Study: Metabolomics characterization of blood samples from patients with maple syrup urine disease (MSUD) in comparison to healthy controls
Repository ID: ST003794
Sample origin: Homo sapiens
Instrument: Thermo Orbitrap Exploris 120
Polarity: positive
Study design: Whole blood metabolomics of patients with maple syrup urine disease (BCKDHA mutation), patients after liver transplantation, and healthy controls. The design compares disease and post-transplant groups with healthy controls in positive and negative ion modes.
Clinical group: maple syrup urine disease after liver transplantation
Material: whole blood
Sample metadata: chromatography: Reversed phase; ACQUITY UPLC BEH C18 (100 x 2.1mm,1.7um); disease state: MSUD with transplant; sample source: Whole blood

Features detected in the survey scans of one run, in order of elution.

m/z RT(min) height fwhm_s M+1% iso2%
260.1494 0.79 5.8e5 2 - -
146.1176 0.79 4.8e5 2 - -
580.1677 0.79 3.9e5 1 25 -
173.0669 0.79 3.7e5 2 - -
276.1189 0.79 3.5e5 3 - -
317.0840 0.79 2.7e5 12 - -
288.9488 0.79 2.1e5 7 - -
378.1154 0.79 2.1e5 3 - -
409.1818 0.79 1.9e5 2 - -
482.8112 0.79 1.7e5 3 - -
133.0608 0.79 1.7e5 2 - -
230.1499 0.79 1.7e5 3 - -
91.0575 0.79 1.3e5 5 - -
273.6535 0.79 1.3e5 2 - -
288.0845 0.79 1.2e5 2 - -
290.1348 0.80 7.2e5 2 - -
581.1874 0.80 3.8e5 2 23 -
216.1231 0.80 3.2e5 2 - -
207.0435 0.80 3.0e5 1 - -
160.1362 0.80 2.8e5 3 - -
163.0424 0.80 2.7e5 2 - -
606.9203 0.80 2.0e5 5 - -
145.0608 0.80 1.8e5 2 - -
300.1188 0.80 1.7e5 3 - -
436.0865 0.80 1.5e5 3 - -
145.9544 0.80 1.2e5 3 - -
181.0529 0.80 1.2e6 2 - -
298.1318 0.80 1.2e6 1 13 -
162.0761 0.80 1.1e6 2 7 -
370.0523 0.80 7.7e5 1 - -
231.0976 0.80 5.5e5 1 - -
640.1617 0.80 4.8e5 1 - -
693.0727 0.80 2.9e5 2 - -
542.0688 0.80 1.9e5 1 - -
257.2476 0.80 1.7e5 19 - -
460.2906 0.80 1.5e5 3 - -
163.9402 0.80 1.4e5 3 - -
173.0557 0.80 1.4e5 2 - -
324.1220 0.80 1.3e5 2 - -
260.1242 0.80 6.5e5 1 - -
190.1074 0.80 4.2e5 2 - -
386.0265 0.80 2.5e5 2 - -
178.0863 0.80 2.1e5 2 - -
142.0863 0.80 1.8e5 6 - -
406.1025 0.80 1.4e5 1 - -
77.4562 0.81 1.2e6 2 - -
245.0769 0.81 1.1e6 2 9 -
104.0708 0.81 1.1e6 2 - -
243.5599 0.81 8.2e5 2 - -
484.2766 0.81 8.0e5 2 26 -
520.3120 0.81 6.1e5 4 27 -
288.1555 0.81 5.8e5 2 15 -
77.3469 0.81 5.7e5 1 - -
136.0624 0.81 5.1e5 2 - -
256.0944 0.81 4.7e5 2 - -
136.0604 0.81 4.1e5 2 - -
209.0557 0.81 3.8e5 1 - -
172.1332 0.81 3.3e5 3 - -
405.0116 0.81 3.0e5 5 - -
217.1547 0.81 2.9e5 2 - -
375.1985 0.81 2.2e5 1 - -
292.1506 0.81 2.1e5 1 - -
832.1643 0.81 2.1e5 1 - -
282.0918 0.81 2.1e5 2 - -
115.0504 0.81 2.0e5 2 - -
146.0924 0.81 1.9e5 2 - -
268.0857 0.81 1.9e5 2 - -
173.0920 0.81 1.9e5 2 - -
381.0899 0.81 1.9e5 2 - -
270.0737 0.81 1.7e5 2 - -
219.0976 0.81 1.6e5 3 - -
76.0393 0.81 1.4e5 3 - -
233.1132 0.81 1.2e6 2 11 -
144.1019 0.81 7.3e5 2 - -
373.0469 0.81 7.1e5 2 26 -
87.0180 0.81 4.5e5 1 - -
452.1334 0.81 3.8e5 3 36 -
719.0845 0.81 3.3e5 4 - -
332.0913 0.81 2.4e5 2 - -
276.0830 0.81 2.2e5 2 - -
496.1439 0.81 1.7e5 1 - -
295.0593 0.81 1.5e5 2 - -
829.2826 0.81 1.5e5 3 - -
248.0255 0.81 1.5e5 2 - -
167.0374 0.81 1.4e5 1 - -
355.1135 0.82 1.1e6 2 - -
712.1128 0.82 1.1e6 2 22 8
223.6341 0.82 9.8e5 2 22 -
189.0870 0.82 6.7e5 2 - -
97.0277 0.82 6.0e5 2 - -
269.1245 0.82 4.9e5 2 - -
86.0965 0.82 3.9e5 3 - -
337.0637 0.82 3.2e5 4 - -
478.1337 0.82 3.0e5 2 - -
178.0532 0.82 2.8e5 2 - -
158.1176 0.82 2.6e5 3 - -
401.1665 0.82 1.9e5 2 - -
247.0063 0.82 1.6e5 2 - -
229.6341 0.82 1.6e5 1 - -
188.1029 0.82 1.4e5 2 - -
233.0669 0.82 1.2e6 4 11 -
368.0275 0.82 5.6e5 4 26 -
689.0507 0.82 5.2e5 4 20 -
239.0201 0.82 4.9e5 2 - -
87.2640 0.82 3.6e5 4 - -
219.1339 0.82 3.1e5 2 - -
202.1437 0.82 2.8e5 2 - -
77.5677 0.82 2.3e5 2 - -
159.0138 0.82 2.2e5 4 - -
446.1090 0.82 2.0e5 3 - -
629.0080 0.82 1.6e5 2 - -
230.1135 0.82 1.4e5 2 - -
350.0517 0.83 1.4e6 4 - -
77.4562 0.83 1.2e6 1 - -
185.0305 0.83 1.2e6 3 8 -
350.1015 0.83 8.1e5 5 - -
615.0138 0.83 7.1e5 4 - -
174.9913 0.83 4.6e5 4 - -
170.0326 0.83 4.1e5 4 - -
177.0243 0.83 3.4e5 3 - -
776.0843 0.83 3.2e5 4 - -
735.0485 0.83 3.0e5 4 - -
248.0065 0.83 3.0e5 3 - -
491.9976 0.83 2.8e5 4 38 -
571.0021 0.83 2.7e5 2 - -
155.0815 0.83 2.4e5 2 - -
372.0393 0.83 2.3e5 5 - -
69.0698 0.83 1.7e5 7 - -
259.1345 0.83 1.6e5 2 - -
300.0842 0.83 1.5e5 4 - -
188.0230 0.83 1.5e5 4 - -
205.0287 0.83 1.4e5 3 - -
573.0029 0.83 1.4e5 3 - -
751.0214 0.83 1.3e5 4 - -
694.0568 0.83 7.2e5 4 27 -
233.9821 0.83 4.4e5 2 - -
193.0019 0.83 4.1e5 4 - -
377.0143 0.83 2.6e5 2 - -
376.0138 0.83 2.3e5 4 - -
142.0247 0.83 2.2e5 3 - -
128.0231 0.83 2.1e5 2 - -
454.9842 0.83 1.8e5 3 - -
539.0523 0.83 1.2e5 2 - -
189.7956 0.83 1.2e5 2 - -
409.9096 0.84 2.7e5 3 - -
270.9985 0.84 1.9e5 3 - -
495.0058 0.84 1.8e5 3 - -
249.0041 0.84 1.4e5 2 - -
224.0246 0.84 1.3e5 5 - -
555.0299 0.84 2.5e5 3 - -
753.0218 0.84 1.4e5 4 - -
461.9877 0.84 1.3e5 5 - -
736.0527 0.84 1.2e5 3 - -
140.9872 0.84 1.2e5 3 - -
221.0590 0.84 9.2e5 4 - -
441.1108 0.84 4.5e5 3 17 -
98.9844 0.84 3.7e5 3 - -
115.0286 0.84 2.5e5 3 - -
207.9663 0.84 1.5e5 4 - -
686.1492 0.84 1.4e5 3 - -
514.0376 0.84 1.2e5 3 - -
103.5207 0.85 3.9e5 3 - -
280.1389 0.85 2.5e5 4 - -
519.0527 0.85 2.3e5 4 - -
371.0363 0.86 1.5e6 5 - -
641.1454 0.86 1.0e6 5 19 -
223.5228 0.86 9.2e5 4 - -
114.0735 0.86 2.5e5 16 - -
214.5175 0.86 2.5e5 3 - -
590.0900 0.86 1.9e5 3 - -
650.9466 0.86 1.5e5 6 - -
169.0606 0.86 2.6e5 2 - -
375.5098 0.86 2.1e5 4 - -
368.1120 0.86 1.9e5 5 - -
317.0661 0.86 1.8e5 3 - -
498.1055 0.87 1.2e6 2 18 -
365.0491 0.87 2.6e5 2 - -
102.0552 0.87 2.1e5 3 - -
332.5617 0.87 1.6e5 2 - -
654.1406 0.87 1.5e5 2 - -
222.0568 0.87 1.4e5 3 - -
222.5037 0.87 1.3e5 2 - -
232.5092 0.87 1.3e5 2 - -
218.7904 0.87 5.2e5 2 35 -
278.0805 0.87 4.9e5 2 - -
124.0525 0.87 4.9e5 3 - -
182.1036 0.87 4.2e5 4 - -
327.6819 0.87 3.2e5 1 - -
151.0577 0.87 2.9e5 2 - -
146.0270 0.87 2.3e5 3 - -
221.5607 0.87 2.0e5 3 - -
266.1247 0.87 1.4e5 2 - -
184.0604 0.87 1.2e5 2 - -
282.1196 0.88 1.6e6 2 14 -
138.0429 0.88 1.5e6 2 - -
259.0938 0.88 1.3e6 2 16 -
201.0870 0.88 1.3e6 2 10 -
231.1395 0.88 1.0e6 2 24 -
332.0754 0.88 9.2e5 2 10 -
102.1280 0.88 8.4e5 2 - -
179.0484 0.88 8.3e5 2 - -
199.1132 0.88 4.1e5 2 - -
233.0591 0.88 3.3e5 2 - -
307.0834 0.88 2.6e5 2 - -
145.1336 0.88 2.5e5 2 - -
461.2720 0.88 2.4e5 2 - -
482.0480 0.88 2.3e5 2 - -
72.9047 0.88 2.2e5 2 - -
342.1310 0.88 1.8e5 2 - -
172.0968 0.88 1.8e5 2 - -
180.6156 0.88 1.7e5 1 - -
444.1298 0.88 1.7e5 1 - -
162.0219 0.88 1.6e5 2 - -
274.0815 0.88 1.6e5 1 - -
258.1084 0.88 1.5e5 1 - -
300.2029 0.88 1.5e5 2 - -
152.0706 0.88 1.3e5 2 - -
403.0051 0.88 1.2e5 2 - -
217.1547 0.88 1.2e5 2 - -
349.0725 0.88 1.2e6 2 - -
166.0723 0.88 1.2e6 2 - -
615.1750 0.88 1.1e6 2 31 -
309.0891 0.88 9.8e5 2 - -
306.0932 0.88 7.2e5 2 17 -
159.0277 0.88 6.6e5 4 - -
231.0975 0.88 5.5e5 2 - -
600.1821 0.88 4.9e5 2 - -
175.0016 0.88 3.3e5 1 - -
77.0231 0.88 3.2e5 2 - -
251.0696 0.88 3.2e5 2 - -
364.1173 0.88 2.8e5 2 - -
295.0659 0.88 2.8e5 2 - -
653.0935 0.88 2.6e5 2 - -
226.0822 0.88 2.1e5 2 - -
201.1233 0.88 2.1e5 2 - -
613.1769 0.88 1.6e5 1 - -
136.0619 0.88 1.5e5 14 - -
332.1451 0.88 1.4e5 8 - -
254.5890 0.88 1.4e5 1 - -
131.0340 0.88 1.4e5 2 - -
320.1450 0.88 1.3e5 2 - -
194.6025 0.88 1.3e5 2 - -
234.0972 0.89 9.4e5 2 10 -
330.0729 0.89 6.2e5 2 12 -
214.6470 0.89 3.8e5 2 28 -
230.1518 0.89 1.9e5 2 - -
290.0804 0.89 1.7e5 2 - -
76.0211 0.89 1.5e5 2 - -
320.0909 0.89 1.4e5 3 - -
245.0591 0.89 1.4e5 2 - -
340.0808 0.89 1.4e5 4 - -
263.0752 0.89 1.3e5 1 - -
215.1390 0.89 5.3e5 4 - -
352.1171 0.89 4.3e5 2 - -
189.1234 0.89 4.3e5 2 - -
157.0131 0.89 2.0e5 2 - -
74.0601 0.89 1.8e5 2 - -
346.0469 0.89 1.8e5 4 - -
412.1386 0.89 1.6e5 2 - -
232.5980 0.89 1.2e5 2 - -
139.0027 0.89 1.2e5 1 - -
215.0162 0.89 7.2e5 2 - -
210.0608 0.89 6.9e5 2 - -
129.0184 0.89 5.4e5 2 - -
147.0288 0.89 3.0e5 2 - -
193.0343 0.89 2.2e5 2 - -
215.0663 0.89 1.5e5 2 - -
355.1135 0.89 1.5e5 1 - -
383.1384 0.90 5.0e5 2 21 -
187.1077 0.90 3.6e5 4 - -
175.0237 0.90 2.3e5 2 - -
291.0822 0.90 2.1e5 3 - -
73.2748 0.90 1.3e5 2 - -
99.5124 0.90 1.4e6 2 - -
175.1077 0.90 1.1e6 2 - -
293.1891 0.90 1.6e5 2 - -
237.0903 0.90 1.4e5 2 - -
153.0407 0.91 9.6e5 2 - -
366.0966 0.91 4.9e5 3 20 -
218.1135 0.91 2.1e5 2 - -
188.0553 0.91 1.7e5 2 - -
172.1332 0.91 1.4e5 2 - -
79.0179 0.91 1.3e6 3 - -
278.5725 0.91 8.5e5 2 21 -
208.6106 0.91 7.2e5 4 20 -
302.1529 0.91 1.9e5 2 - -
204.0865 0.91 1.7e5 4 - -
340.0630 0.91 1.3e5 2 - -
300.1208 0.92 1.6e5 2 - -
194.1175 0.92 1.3e5 10 - -
160.1332 0.92 1.3e5 2 - -
246.1449 0.92 1.2e5 4 - -
238.0710 0.92 4.2e5 3 14 -
217.1183 0.92 2.8e5 5 - -
195.0470 0.92 1.5e5 2 - -
416.2139 0.92 1.4e5 3 - -
166.0532 0.93 8.8e5 5 - -
256.0817 0.93 5.0e5 3 - -
470.1440 0.93 2.6e5 3 - -
330.0585 0.93 2.2e5 3 - -
226.0712 0.93 1.8e5 3 - -
332.0571 0.93 1.6e5 6 - -
227.1027 0.93 1.4e5 4 - -
420.0200 0.93 1.4e5 3 - -
425.2147 0.93 1.3e5 10 - -
337.1604 0.93 1.3e5 2 - -
314.0846 0.93 8.2e5 3 - -
246.9773 0.93 2.2e5 2 - -
475.0520 0.93 5.1e5 3 16 -
396.0091 0.93 2.1e5 3 - -
229.9747 0.93 1.7e5 4 - -
231.9750 0.93 1.7e5 2 - -
280.9380 0.93 1.4e5 1 - -
84.0445 0.94 8.2e5 3 - -
152.0318 0.94 4.7e5 2 - -
134.5340 0.94 3.5e5 4 - -
276.1013 0.94 3.0e5 3 - -
190.0822 0.94 2.4e5 2 - -
143.5392 0.94 2.2e5 3 - -
100.0234 0.94 1.3e5 3 - -
162.0583 0.94 6.0e5 3 - -
341.0033 0.94 5.5e5 9 - -
114.0551 0.94 2.4e5 4 - -
232.0128 0.94 2.2e5 4 - -
258.1196 0.94 2.2e5 2 - -
362.9853 0.94 1.9e5 7 - -
126.5452 0.94 1.3e5 3 - -
248.1492 0.95 7.1e5 2 14 -
132.0656 0.95 2.1e5 4 - -
408.1071 0.95 1.7e5 8 - -
73.2748 0.95 1.3e5 3 - -
148.0968 0.95 5.2e5 3 - -
351.0588 0.95 5.0e5 3 15 -
410.1228 0.95 4.3e5 2 - -
162.0761 0.95 3.3e5 3 - -
381.9860 0.95 1.6e5 7 - -
322.9927 0.96 8.7e5 10 - -
293.0892 0.96 3.1e5 4 - -
297.1081 0.96 1.3e5 2 - -
84.0809 0.97 9.6e5 13 6 -
73.0284 0.97 3.4e5 2 - -
233.1132 0.97 2.7e5 2 - -
73.2748 0.97 1.2e5 2 - -
158.9614 0.97 1.2e6 7 - -
193.0680 0.97 9.1e5 3 13 -
170.0653 0.97 3.5e5 3 13 -
385.1288 0.97 3.3e5 2 20 -
289.9664 0.97 1.4e5 7 - -
89.5068 0.98 2.4e5 8 - -
288.9485 0.98 2.1e5 7 - -
424.1021 0.98 7.2e5 5 15 -
367.9913 0.99 1.5e5 8 - -
219.1339 0.99 2.1e5 3 - -
331.0450 0.99 1.7e5 9 - -
73.2748 0.99 1.2e5 3 - -
82.5372 1.00 9.4e5 18 - -
100.0114 1.00 3.8e5 8 - -
171.0764 1.00 2.7e5 2 - -
245.0768 1.00 2.1e5 3 - -
98.5122 1.00 1.1e6 10 - -
81.5206 1.00 4.6e5 5 - -
113.0348 1.00 3.0e5 3 - -
448.2905 1.00 2.8e5 18 - -
102.0341 1.00 1.7e5 8 - -
181.0529 1.00 1.3e5 4 - -
100.5102 1.01 7.3e5 15 - -
111.0204 1.01 4.3e5 10 - -
118.1228 1.01 2.3e5 2 - -
99.5313 1.02 7.3e5 27 - -
81.5206 1.02 4.8e5 4 - -
404.2360 1.02 4.6e5 63 - -
235.9325 1.02 1.6e5 4 - -
213.1234 1.02 6.5e5 5 14 -
530.1285 1.02 2.8e5 2 - -
522.0773 1.02 2.1e5 2 - -
91.0276 1.02 1.9e5 9 - -
204.0630 1.02 1.7e5 2 - -
166.0261 1.02 1.6e5 9 - -
112.0181 1.02 1.5e5 5 - -
266.0337 1.02 1.3e5 1 - -
147.0441 1.02 1.5e6 3 - -
123.0442 1.02 9.3e5 3 - -
68.1292 1.02 5.7e5 1 - -
527.0837 1.02 3.0e5 2 - -
448.0404 1.02 2.7e5 2 - -
90.5070 1.02 1.7e5 8 - -
200.1281 1.03 3.8e5 3 - -
158.0029 1.03 2.5e5 7 - -
473.1768 1.03 2.0e5 4 - -
363.1551 1.03 2.0e5 2 - -
108.5177 1.03 2.4e5 12 - -
83.0388 1.03 1.3e5 1 - -
119.0493 1.04 6.2e5 3 - -
331.5414 1.04 5.6e5 2 - -
125.9864 1.04 4.9e5 41 - -
343.2114 1.04 4.2e5 33 - -
374.2399 1.04 4.1e5 3 - -
242.5619 1.04 4.0e5 5 - -
231.0435 1.04 3.8e5 4 - -
137.0791 1.04 2.4e5 4 - -
